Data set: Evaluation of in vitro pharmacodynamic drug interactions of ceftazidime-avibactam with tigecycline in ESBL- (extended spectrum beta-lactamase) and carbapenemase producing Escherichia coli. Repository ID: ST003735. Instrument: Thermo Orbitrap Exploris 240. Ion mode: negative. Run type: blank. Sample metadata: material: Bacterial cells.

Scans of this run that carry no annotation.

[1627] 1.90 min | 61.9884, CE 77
strong (>30%): 61.9885
medium (5-30%): 45.9935

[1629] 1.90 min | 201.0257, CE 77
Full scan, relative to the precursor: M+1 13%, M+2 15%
strong (>30%): 59.0139
medium (5-30%): 47.8832 62.4293 183.4922

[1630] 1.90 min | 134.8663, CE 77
strong (>30%): 134.8656
weak (<5%): 99.9259 126.9439

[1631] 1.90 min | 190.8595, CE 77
strong (>30%): 144.8664
medium (5-30%): 61.9887 67.0510 116.1036 177.0758

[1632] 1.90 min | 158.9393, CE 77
strong (>30%): 44.0668 63.9417 77.0694 99.9264 116.9290
medium (5-30%): 120.1416

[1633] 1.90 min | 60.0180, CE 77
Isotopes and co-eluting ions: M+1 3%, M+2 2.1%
strong (>30%): 60.0173

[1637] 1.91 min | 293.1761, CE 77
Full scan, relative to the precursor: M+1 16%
strong (>30%): 220.1470 221.1548 236.1059
medium (5-30%): 192.1157 274.8815 293.1784
weak (<5%): 71.0142 111.0178 193.1610 214.9146

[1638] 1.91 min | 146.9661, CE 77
strong (>30%): 61.9884
weak (<5%): 45.9936

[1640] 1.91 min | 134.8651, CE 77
strong (>30%): 134.8657
weak (<5%): 52.0539 99.8664 99.9259

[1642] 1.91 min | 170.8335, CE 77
strong (>30%): 107.2820 125.8173 170.8335
medium (5-30%): 41.3364 126.6988 131.3168

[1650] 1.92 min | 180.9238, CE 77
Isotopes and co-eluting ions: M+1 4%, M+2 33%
strong (>30%): 83.0254
medium (5-30%): 41.4079 50.8082 68.7614 68.7771 133.8748 163.9873

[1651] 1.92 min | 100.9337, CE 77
strong (>30%): 100.9337
medium (5-30%): 46.7255 47.2441 88.4016 97.2998

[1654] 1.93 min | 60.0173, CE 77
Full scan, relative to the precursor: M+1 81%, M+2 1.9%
strong (>30%): 60.0173

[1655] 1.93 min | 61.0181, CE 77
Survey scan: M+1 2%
strong (>30%): 61.0182

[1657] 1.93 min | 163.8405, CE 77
strong (>30%): 66.0099 70.6935 163.8412
medium (5-30%): 48.1615 70.3965 119.9158 145.7132

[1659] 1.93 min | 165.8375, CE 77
strong (>30%): 58.3278 76.2417 83.9312 85.4809 130.8469 134.4042 165.8380

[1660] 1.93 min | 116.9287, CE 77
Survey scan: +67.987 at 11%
strong (>30%): 99.9262 116.9288
medium (5-30%): 42.8793 46.1382 65.3308 73.0296 75.1130 95.2681 107.2066

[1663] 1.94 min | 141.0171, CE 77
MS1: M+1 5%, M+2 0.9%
strong (>30%): 59.0140

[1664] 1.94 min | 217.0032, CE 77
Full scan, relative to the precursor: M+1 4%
strong (>30%): 59.0139 174.9929
medium (5-30%): 116.9236 182.2122 217.0039

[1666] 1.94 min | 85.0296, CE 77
strong (>30%): 55.3555 66.7794 85.0296

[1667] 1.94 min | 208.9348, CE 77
strong (>30%): 128.8027 136.3038

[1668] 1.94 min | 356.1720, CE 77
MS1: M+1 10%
strong (>30%): 53.5059 61.6924 63.7888 74.5397 95.2261 173.8834 179.9107 235.3353 301.5812

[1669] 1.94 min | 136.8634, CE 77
strong (>30%): 136.8630
medium (5-30%): 68.9945 100.0742

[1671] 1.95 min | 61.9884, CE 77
strong (>30%): 61.9885
medium (5-30%): 45.9935

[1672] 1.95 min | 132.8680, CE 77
strong (>30%): 132.8681
medium (5-30%): 65.0147
weak (<5%): 40.6733 46.7057 50.4445 52.9612 62.6151 65.6811 70.7262 86.4364

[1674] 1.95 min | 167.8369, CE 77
strong (>30%): 132.8680
medium (5-30%): 44.4878 47.1057 60.5403 62.6818 79.5945 147.5614 167.8362

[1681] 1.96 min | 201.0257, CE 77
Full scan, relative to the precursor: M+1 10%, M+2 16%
strong (>30%): 59.0139
medium (5-30%): 48.3164 51.8040 87.5222 110.5286 121.8363 150.6163
weak (<5%): 48.0099

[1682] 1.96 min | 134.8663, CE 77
strong (>30%): 134.8657
weak (<5%): 59.8903 81.8732 99.9255

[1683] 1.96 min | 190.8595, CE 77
strong (>30%): 144.8667
medium (5-30%): 65.5480 71.5221 71.8809

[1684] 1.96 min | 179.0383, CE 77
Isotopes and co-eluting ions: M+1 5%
strong (>30%): 46.1485 50.1487 63.9412 73.6102 79.0107 113.4256 131.6995

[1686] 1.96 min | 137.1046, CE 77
strong (>30%): 137.1046
medium (5-30%): 47.0228 93.0465

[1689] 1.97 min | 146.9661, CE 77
strong (>30%): 61.9885
medium (5-30%): 45.9936
weak (<5%): 79.0958

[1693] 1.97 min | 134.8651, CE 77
strong (>30%): 134.8655
weak (<5%): 50.2016 61.6847 98.2774 102.4744

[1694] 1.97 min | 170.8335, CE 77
strong (>30%): 42.9252 45.0697 170.8336

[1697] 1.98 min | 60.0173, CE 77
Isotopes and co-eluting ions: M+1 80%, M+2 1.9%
strong (>30%): 60.0173

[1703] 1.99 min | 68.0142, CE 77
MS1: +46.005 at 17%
strong (>30%): 50.0038 68.0140

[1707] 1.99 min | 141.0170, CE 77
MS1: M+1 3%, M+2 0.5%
strong (>30%): 59.0139

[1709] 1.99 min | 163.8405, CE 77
strong (>30%): 47.7110 55.7206 61.8606 114.9490 163.8404
medium (5-30%): 58.2455 142.7591

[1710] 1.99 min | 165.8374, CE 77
strong (>30%): 66.0098 126.0694 165.8379

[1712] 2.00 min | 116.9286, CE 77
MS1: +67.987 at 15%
strong (>30%): 99.9259 116.9286
medium (5-30%): 71.0506 73.0300

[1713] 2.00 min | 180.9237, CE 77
strong (>30%): 83.0255
medium (5-30%): 71.5479 77.6906 149.5102 157.8179 165.5654

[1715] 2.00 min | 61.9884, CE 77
strong (>30%): 61.9885
medium (5-30%): 45.9935

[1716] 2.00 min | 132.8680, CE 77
strong (>30%): 132.8681
weak (<5%): 52.6550 53.7494 56.8542 98.0986 103.3184

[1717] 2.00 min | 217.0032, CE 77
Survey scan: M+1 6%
strong (>30%): 59.0139
medium (5-30%): 110.3766 155.1273 167.3386 174.9929

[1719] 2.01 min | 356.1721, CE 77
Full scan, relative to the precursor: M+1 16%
strong (>30%): 74.0996 74.5367 170.0020 178.1943

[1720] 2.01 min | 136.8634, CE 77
strong (>30%): 136.8632
medium (5-30%): 59.0139

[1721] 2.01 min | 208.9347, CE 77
strong (>30%): 54.5865 81.6522 86.9749 95.4535

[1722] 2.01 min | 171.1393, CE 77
strong (>30%): 113.0786 171.1394

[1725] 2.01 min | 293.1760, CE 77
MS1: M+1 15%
strong (>30%): 220.1470 221.1548 236.1056
medium (5-30%): 71.0137 192.1166 274.8808
weak (<5%): 133.0670 159.0650 193.1604 221.1821

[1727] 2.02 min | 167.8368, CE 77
strong (>30%): 132.8682
medium (5-30%): 41.4742 49.6170 50.4553 94.7902 148.3632 160.1210 167.8370

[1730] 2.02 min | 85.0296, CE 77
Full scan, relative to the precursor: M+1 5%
strong (>30%): 63.9205 85.0297

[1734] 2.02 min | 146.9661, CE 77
strong (>30%): 61.9884
weak (<5%): 45.9935 55.2348

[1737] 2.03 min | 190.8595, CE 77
strong (>30%): 144.8668
medium (5-30%): 48.9354 68.3470 94.4547 153.1156

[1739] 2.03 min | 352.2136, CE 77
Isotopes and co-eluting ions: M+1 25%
strong (>30%): 124.8689 162.9233 182.5446 254.9153 280.5274

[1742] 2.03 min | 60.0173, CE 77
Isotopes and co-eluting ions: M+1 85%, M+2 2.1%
strong (>30%): 60.0173

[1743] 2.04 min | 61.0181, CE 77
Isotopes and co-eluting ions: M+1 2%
strong (>30%): 61.0182

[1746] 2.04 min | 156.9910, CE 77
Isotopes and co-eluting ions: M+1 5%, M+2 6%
strong (>30%): 59.0139
medium (5-30%): 95.4976 123.3817 127.4879

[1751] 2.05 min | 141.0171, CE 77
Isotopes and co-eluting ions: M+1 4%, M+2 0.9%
strong (>30%): 59.0139

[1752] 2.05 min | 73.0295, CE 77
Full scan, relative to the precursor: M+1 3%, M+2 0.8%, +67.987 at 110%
strong (>30%): 73.0296
weak (<5%): 47.3536

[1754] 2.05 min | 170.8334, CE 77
strong (>30%): 43.5077 68.5958 76.2199 79.3039 91.7573 170.8339
